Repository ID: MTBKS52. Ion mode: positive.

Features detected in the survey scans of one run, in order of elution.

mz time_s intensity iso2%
660.660 936 1.4e1 -
637.305 936 1.0e1 -
578.579 936 3.4e1 -
506.483 936 1.9e1 -
167.988 936 1.9e1 -
158.973 936 1.8e1 -
302.910 936 1.5e1 -
655.623 936 7.1e0 -
606.599 937 3.1e1 -
510.515 937 2.5e1 -
565.547 937 1.8e1 -
563.541 937 1.7e1 -
492.481 937 1.3e1 -
358.828 937 7.1e0 -
614.551 937 2.0e1 -
650.667 937 1.7e1 -
518.478 937 1.1e1 -
340.358 937 1.0e1 -
109.519 937 9.2e0 -
591.553 938 1.5e1 -
470.475 938 1.1e1 -
568.572 938 3.0e1 -
628.583 938 1.4e1 -
553.558 939 2.1e1 -
117.962 939 1.9e1 -
638.655 939 1.7e1 -
595.603 939 1.7e1 -
136.028 939 1.2e1 -
626.568 939 1.0e1 -
561.557 939 8.7e0 -
391.818 939 8.1e0 -
539.543 939 1.5e1 -
240.893 939 1.3e1 -
620.613 940 3.4e1 -
580.588 940 3.2e1 -
142.996 940 2.9e1 -
512.517 940 2.5e1 -
604.579 940 2.5e1 -
313.918 940 1.8e1 -
112.968 940 1.2e1 -
